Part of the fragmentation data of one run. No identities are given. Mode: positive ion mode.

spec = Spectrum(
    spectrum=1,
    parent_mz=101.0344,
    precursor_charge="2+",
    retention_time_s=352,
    mz=np.array([55.0545,56.0498,57.0701,58.0290,59.0606,60.0446,84.0681,101.0345]),
    relInt=np.array([2,4,6,2,100,8,2,7])
)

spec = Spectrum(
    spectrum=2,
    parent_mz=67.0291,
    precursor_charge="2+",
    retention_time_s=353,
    mz=np.array([67.0291,67.0542]),
    relInt=np.array([100,1])
)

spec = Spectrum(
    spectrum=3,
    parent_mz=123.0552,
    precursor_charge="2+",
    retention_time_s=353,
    mz=np.array([78.0337,80.0494,82.0524,96.0443,106.0286,123.0551]),
    relInt=np.array([1,9,45,3,1,100])
)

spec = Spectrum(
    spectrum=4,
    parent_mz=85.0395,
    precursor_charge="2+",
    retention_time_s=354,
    mz=np.array([56.0497,58.0653,68.0495,85.0395]),
    relInt=np.array([1,2,8,100])
)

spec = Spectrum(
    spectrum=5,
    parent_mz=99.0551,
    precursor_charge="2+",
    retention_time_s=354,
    mz=np.array([56.0497,57.0450,57.9350,58.0290,58.0653,71.0603,72.0444,81.0698,82.0480,82.0650,88.0041,97.0094,99.0552,115.9641]),
    relInt=np.array([19,34,4,26,12,3,22,4,8,24,6,6,100,4])
)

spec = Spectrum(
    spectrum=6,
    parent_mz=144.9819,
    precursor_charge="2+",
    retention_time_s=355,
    mz=np.array([57.0701,62.9292,80.9394,89.0596,103.9554,116.0705,121.9660,144.9820]),
    relInt=np.array([2,16,2,2,4,1,100,2])
)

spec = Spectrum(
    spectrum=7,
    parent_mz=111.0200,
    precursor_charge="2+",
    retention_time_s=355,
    mz=np.array([68.9972,69.0447,69.0699,70.0400,70.0651,83.0603,84.0807,88.0041,88.5058,97.0094,106.0147,111.0188,115.9640,116.9718]),
    relInt=np.array([4,6,7,6,17,5,4,100,4,93,9,5,28,11])
)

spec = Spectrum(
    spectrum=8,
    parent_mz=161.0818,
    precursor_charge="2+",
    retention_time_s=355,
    mz=np.array([54.0341,67.0291,68.0495,79.0290,92.0494,93.0447,95.0603,96.0443,111.0551,119.0603,120.0555,121.0633,134.0712,161.0820]),
    relInt=np.array([6,7,30,27,6,44,12,14,5,11,86,33,18,100])
)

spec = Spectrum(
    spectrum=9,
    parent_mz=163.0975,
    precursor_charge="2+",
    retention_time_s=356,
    mz=np.array([54.0341,55.0545,57.0701,81.0447,82.0525,83.0854,89.0597,95.0604,110.0712,121.0759,122.0712,123.0790,136.0868,163.0977]),
    relInt=np.array([58,6,15,52,6,3,9,4,6,3,47,8,11,100])
)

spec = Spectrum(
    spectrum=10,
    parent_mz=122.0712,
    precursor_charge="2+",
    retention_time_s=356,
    mz=np.array([54.0341,58.0289,67.0291,68.0495,81.0209,81.0446,82.0525,95.0603,105.0447,122.0712]),
    relInt=np.array([10,1,1,2,2,17,9,11,1,100])
)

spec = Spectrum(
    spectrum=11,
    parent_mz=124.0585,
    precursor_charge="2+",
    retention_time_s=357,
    mz=np.array([56.0497,73.8704,82.0525,83.0239,83.0559,83.0603,97.0758,124.0586]),
    relInt=np.array([6,6,30,12,54,63,9,100])
)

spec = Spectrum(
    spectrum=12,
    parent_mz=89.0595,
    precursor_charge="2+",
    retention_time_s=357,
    mz=np.array([55.9346,71.0684,72.0444,72.9371,74.9975,75.4960,77.9987,84.5011,87.0040,89.0596,90.9476,96.0092,99.9479,108.9581]),
    relInt=np.array([3,4,21,31,2,17,14,9,100,55,32,17,9,26])
)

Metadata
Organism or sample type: Mus musculus
Mass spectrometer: Thermo Exactive Plus Orbitrap
Sample: time: 9 h; method: HILIC, positive mode; genotype: wild type; material: bone marrow-derived macrophages; treatment: cystine starvation plus LPS; chromatography: HILIC; XBridge BEH Amide (150 x 2.1mm, 2.5um)
Data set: Innate immune and metabolic signaling retain damaged mitochondria at cell membranes for mitoxyperilysis
Repository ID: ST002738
